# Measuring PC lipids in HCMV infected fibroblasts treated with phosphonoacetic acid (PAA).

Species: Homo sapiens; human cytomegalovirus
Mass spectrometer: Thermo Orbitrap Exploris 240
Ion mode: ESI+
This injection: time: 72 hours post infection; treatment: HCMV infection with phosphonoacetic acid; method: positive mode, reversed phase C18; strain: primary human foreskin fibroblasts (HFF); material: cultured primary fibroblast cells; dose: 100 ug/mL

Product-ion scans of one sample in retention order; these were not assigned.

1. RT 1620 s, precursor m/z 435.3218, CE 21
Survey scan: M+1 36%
high [33-100%]: [53.6646, 53.8705, 71.3351, 73.7425, 75.7346, 75.7845, 79.5272, 80.6489, 94.9399, 98.5817, 107.0111, 184.3181, 201.2792, 261.4453, 295.8199]

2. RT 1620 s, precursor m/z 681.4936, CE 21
high [33-100%]: [681.4948]
mid [8-33%]: [158.1020, 158.9644, 174.7990, 376.0986, 559.0422]

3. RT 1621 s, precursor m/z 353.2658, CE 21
high [33-100%]: [353.2663]
low [0-8%]: [80.9478, 88.0065, 111.8589]

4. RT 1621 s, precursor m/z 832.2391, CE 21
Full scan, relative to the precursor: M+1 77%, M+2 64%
high [33-100%]: [355.0700, 832.2391]
mid [8-33%]: [239.0946, 281.0507, 299.0618, 359.0290]
low [0-8%]: [94.9329, 162.9235, 221.0842, 415.0364, 429.0892, 446.5384, 727.1656, 807.4550]

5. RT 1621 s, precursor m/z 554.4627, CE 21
high [33-100%]: [89.0598, 133.0865, 554.4628]
mid [8-33%]: [59.8880, 68.0400, 77.9129, 134.9104, 148.9177, 403.0852, 438.1929, 501.8491, 537.4396]

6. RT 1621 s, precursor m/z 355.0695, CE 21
high [33-100%]: [355.0699]
mid [8-33%]: [73.0469, 82.9450, 117.9005, 185.2368, 263.0262, 285.0101, 306.1963]
low [0-8%]: [82.0094]

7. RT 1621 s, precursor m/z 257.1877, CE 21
high [33-100%]: [257.1882]
mid [8-33%]: [203.0853]

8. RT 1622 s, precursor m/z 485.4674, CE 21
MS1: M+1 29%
high [33-100%]: [102.1277]
mid [8-33%]: [54.9207, 56.9118, 264.3197]

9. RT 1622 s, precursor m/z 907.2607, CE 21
high [33-100%]: [907.2574]
mid [8-33%]: [205.2095, 368.7372, 402.7511, 457.3174, 646.8243, 900.9956]

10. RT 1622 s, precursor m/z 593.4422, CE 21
high [33-100%]: [89.0599, 593.4408]
mid [8-33%]: [89.0113, 133.0859, 177.1120, 440.1407, 537.0984, 584.9286]

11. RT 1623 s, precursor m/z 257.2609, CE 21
high [33-100%]: [257.2668]
low [0-8%]: [256.2634, 257.0487, 257.1882]

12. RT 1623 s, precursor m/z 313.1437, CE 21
high [33-100%]: [71.0854, 118.1473]

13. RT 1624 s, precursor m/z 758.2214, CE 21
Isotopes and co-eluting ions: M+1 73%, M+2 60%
high [33-100%]: [758.2214]
mid [8-33%]: [149.0450, 281.0511, 299.0617, 355.0697, 359.0281, 415.0374, 429.0886, 503.1073]
low [0-8%]: [184.0734, 221.0842, 225.0427, 239.0950, 295.1030, 341.0170, 344.9760, 452.3854, 655.3300]

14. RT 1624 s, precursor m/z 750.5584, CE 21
high [33-100%]: [88.1120, 750.5557]
mid [8-33%]: [92.9391, 594.0112, 611.9617, 742.2498]

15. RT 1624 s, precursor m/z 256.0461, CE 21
high [33-100%]: [88.0756, 256.0455]

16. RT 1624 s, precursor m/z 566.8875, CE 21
high [33-100%]: [203.0849]
mid [8-33%]: [81.9282, 89.0634, 144.9315, 158.9642, 473.6789]

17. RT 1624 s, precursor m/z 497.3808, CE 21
high [33-100%]: [497.3826]
mid [8-33%]: [175.1041, 198.0339, 199.9447, 408.7757]

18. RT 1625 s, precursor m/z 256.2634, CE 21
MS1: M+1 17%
high [33-100%]: [256.2633]
low [0-8%]: [194.0091]

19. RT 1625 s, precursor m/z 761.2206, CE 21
high [33-100%]: [184.0733, 761.2191]
mid [8-33%]: [301.0585, 488.8684]
low [0-8%]: [81.9491, 90.9872, 171.1495, 222.0852, 224.8301, 443.3168, 678.6669]

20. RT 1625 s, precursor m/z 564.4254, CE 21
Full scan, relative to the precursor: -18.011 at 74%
high [33-100%]: [68.8890, 75.9214, 79.1005, 87.9975, 89.0598, 110.9954, 119.9243, 138.0835, 146.1348, 286.0588, 308.8573, 332.0325, 349.1160, 401.8104]

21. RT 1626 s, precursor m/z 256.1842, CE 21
high [33-100%]: [256.1842]
mid [8-33%]: [194.0095]
low [0-8%]: [88.0756]

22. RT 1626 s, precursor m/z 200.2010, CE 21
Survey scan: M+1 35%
high [33-100%]: [200.2009]
mid [8-33%]: [140.1433]

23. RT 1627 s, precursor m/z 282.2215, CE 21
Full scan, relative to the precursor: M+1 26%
high [33-100%]: [282.2216]
low [0-8%]: [85.9994, 107.8744, 170.8165, 218.9517, 235.1468]

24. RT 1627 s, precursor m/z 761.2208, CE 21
high [33-100%]: [184.0730, 577.5188]
mid [8-33%]: [82.9816, 113.9005, 192.0048, 228.1882, 243.8060, 449.2092, 452.1757, 721.2783]

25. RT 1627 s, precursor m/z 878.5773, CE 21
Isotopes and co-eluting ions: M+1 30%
high [33-100%]: [415.1752, 471.2377, 527.2983, 878.5776]
mid [8-33%]: [563.2275, 581.2387, 583.3612, 619.2877, 637.2996, 675.3521, 731.4157, 749.4214]
low [0-8%]: [91.9737, 102.1274, 391.4738, 401.9846, 485.8891, 805.4927]

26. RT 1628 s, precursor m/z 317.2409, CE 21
high [33-100%]: [102.1277, 203.0853]
mid [8-33%]: [57.8917, 79.0375, 120.1350, 175.2101, 285.2982, 305.3460]

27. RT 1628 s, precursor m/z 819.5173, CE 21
high [33-100%]: [203.0851]
mid [8-33%]: [102.8560, 669.3670, 698.7720]

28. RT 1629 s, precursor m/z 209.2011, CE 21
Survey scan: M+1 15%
high [33-100%]: [209.2010]
low [0-8%]: [149.0232, 167.0337]

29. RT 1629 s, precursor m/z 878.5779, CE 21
high [33-100%]: [104.0980, 115.0207, 174.1965, 330.1042, 416.1802, 462.2424, 466.1704, 472.2413, 528.3073, 538.0018, 704.8448, 875.1085]

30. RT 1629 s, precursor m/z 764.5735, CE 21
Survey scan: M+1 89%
high [33-100%]: [102.1277, 764.5776]
mid [8-33%]: [158.9639]
low [0-8%]: [93.9057, 122.0395, 174.0062, 369.6621, 370.8239, 659.0696]

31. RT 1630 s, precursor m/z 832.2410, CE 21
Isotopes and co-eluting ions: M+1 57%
high [33-100%]: [355.0704, 832.2404]
mid [8-33%]: [158.9637, 221.0845, 239.0952, 281.0515, 299.0624, 359.0289, 415.0375]
low [0-8%]: [160.9901, 187.8150, 233.2212, 235.8230, 321.9525, 341.0179, 696.8481, 809.5594, 810.5124]

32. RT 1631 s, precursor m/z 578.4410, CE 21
high [33-100%]: [61.9520, 63.9351, 98.9100, 104.1305, 158.9641, 322.2851]

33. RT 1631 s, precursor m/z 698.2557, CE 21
high [33-100%]: [221.0844, 295.1029, 698.2553]
mid [8-33%]: [225.0437, 239.0948, 243.7667, 369.1217, 580.9728, 611.7264]

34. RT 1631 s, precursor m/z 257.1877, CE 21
high [33-100%]: [257.1875]
mid [8-33%]: [203.0853]
low [0-8%]: [88.0757, 194.0092, 195.0119, 229.2354]

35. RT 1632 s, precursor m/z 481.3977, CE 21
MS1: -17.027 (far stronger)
high [33-100%]: [74.0639, 88.1122, 95.9224, 128.0336, 372.6771]

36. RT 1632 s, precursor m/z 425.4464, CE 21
high [33-100%]: [158.9640, 203.0855]
mid [8-33%]: [58.0219, 90.9766, 149.0236, 207.0944, 240.8503, 263.1875, 263.8300, 272.9536, 303.8647, 318.3033]

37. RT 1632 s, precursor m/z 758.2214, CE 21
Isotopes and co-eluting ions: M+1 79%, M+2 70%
high [33-100%]: [758.2209]
mid [8-33%]: [149.0448, 184.0730, 281.0509, 299.0615, 355.0693, 359.0283, 415.0358, 429.0896, 503.1064]
low [0-8%]: [80.8781, 167.0555, 190.7888, 221.0849, 222.7409, 225.0430, 239.0946, 341.0194]

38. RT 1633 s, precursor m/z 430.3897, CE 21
high [33-100%]: [158.9638]
mid [8-33%]: [60.0808, 64.9773, 360.0285, 430.3895]
low [0-8%]: [50.0668, 52.0296, 98.9841, 136.9890, 153.0778, 178.9344, 200.1423, 268.8016, 311.2957, 351.0730, 428.8204]

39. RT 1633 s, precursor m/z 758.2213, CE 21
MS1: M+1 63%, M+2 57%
high [33-100%]: [184.0734, 299.0617]
mid [8-33%]: [221.0850, 281.0504, 300.0619, 325.2197, 354.3364, 355.0709, 356.0713, 359.0300, 360.0297, 399.9883, 417.0369, 431.0879, 503.1063, 505.1084]
low [0-8%]: [188.1121, 424.2452]

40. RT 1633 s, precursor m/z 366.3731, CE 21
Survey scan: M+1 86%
high [33-100%]: [366.3730]
low [0-8%]: [130.9020, 135.1413, 165.8413, 284.2943]

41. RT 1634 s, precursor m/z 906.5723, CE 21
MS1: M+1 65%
high [33-100%]: [443.1697, 906.5733]
mid [8-33%]: [219.1745, 499.2329, 555.2955, 591.2232, 609.2321]
low [0-8%]: [165.8633, 205.1232, 221.0851, 250.8248, 355.0707, 429.0903, 444.1708, 563.2283, 611.3560, 647.2891, 759.4114]

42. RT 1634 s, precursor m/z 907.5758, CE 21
high [33-100%]: [907.5771]
mid [8-33%]: [443.1696, 444.1732, 555.2956, 556.2976, 564.2300, 592.2236, 609.2323, 610.2370]
low [0-8%]: [221.0852, 239.0957, 355.0702, 430.0887, 499.2339, 541.7575, 559.6751, 575.7259, 666.2937]

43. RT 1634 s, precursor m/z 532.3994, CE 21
high [33-100%]: [142.1227]
mid [8-33%]: [64.0641, 109.9411, 311.3288, 318.2320]

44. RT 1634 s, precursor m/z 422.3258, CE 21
high [33-100%]: [60.0807, 76.9216, 77.9908, 149.0236, 167.0337, 167.9321, 391.2868]

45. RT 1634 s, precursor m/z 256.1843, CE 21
high [33-100%]: [256.1842]
mid [8-33%]: [194.0093]

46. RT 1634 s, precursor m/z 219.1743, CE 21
high [33-100%]: [219.1743]
low [0-8%]: [56.0629, 162.9067, 197.1621, 201.8285]

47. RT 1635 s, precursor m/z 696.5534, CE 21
high [33-100%]: [158.9639, 413.2656, 560.8721]
mid [8-33%]: [117.0155, 154.9016, 172.0852, 235.0165, 489.3386, 543.1988]

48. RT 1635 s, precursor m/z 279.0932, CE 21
high [33-100%]: [149.0232, 167.0339]
mid [8-33%]: [71.0855]
low [0-8%]: [57.0699, 279.0931]

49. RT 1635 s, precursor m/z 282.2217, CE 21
high [33-100%]: [282.2216]
low [0-8%]: [101.0246, 120.9434, 209.1304]

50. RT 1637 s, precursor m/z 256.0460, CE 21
high [33-100%]: [194.0092, 256.0460]

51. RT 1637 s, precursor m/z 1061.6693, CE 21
high [33-100%]: [158.9650, 258.9464, 276.3170, 285.7281, 353.8384, 420.0541, 429.4565, 658.0822]

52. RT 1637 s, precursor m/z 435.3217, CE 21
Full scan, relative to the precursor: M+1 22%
high [33-100%]: [73.9619, 229.8971, 343.7390, 347.2923, 367.0956, 435.3223]

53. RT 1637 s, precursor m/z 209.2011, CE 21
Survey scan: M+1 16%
high [33-100%]: [209.2011]
mid [8-33%]: [149.0233]
low [0-8%]: [167.0337, 191.0701]

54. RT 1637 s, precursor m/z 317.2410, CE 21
high [33-100%]: [102.1279, 203.0860]
mid [8-33%]: [57.9529, 151.9926, 250.1604, 285.2976, 294.9293]

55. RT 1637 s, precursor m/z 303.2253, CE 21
high [33-100%]: [102.1278]
mid [8-33%]: [271.2457]

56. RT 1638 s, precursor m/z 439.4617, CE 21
high [33-100%]: [102.1279, 112.9168, 131.8470, 158.9649, 164.1816, 411.0989]

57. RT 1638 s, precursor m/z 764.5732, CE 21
high [33-100%]: [102.1277, 764.5726]
mid [8-33%]: [413.2651]
low [0-8%]: [133.8983, 158.9640, 257.9625, 505.7327, 725.3694]

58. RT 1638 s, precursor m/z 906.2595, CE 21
high [33-100%]: [355.0706, 429.0886, 443.1691, 609.2346, 906.2611]
mid [8-33%]: [190.1623, 194.0256, 280.2977, 284.0106]

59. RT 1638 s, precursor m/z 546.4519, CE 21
high [33-100%]: [156.1384, 340.3351]
mid [8-33%]: [80.9778, 153.8766, 369.8153, 507.8418]

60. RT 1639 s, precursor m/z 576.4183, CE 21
high [33-100%]: [88.1122, 102.1278, 576.4182]
mid [8-33%]: [265.2166, 542.9385]
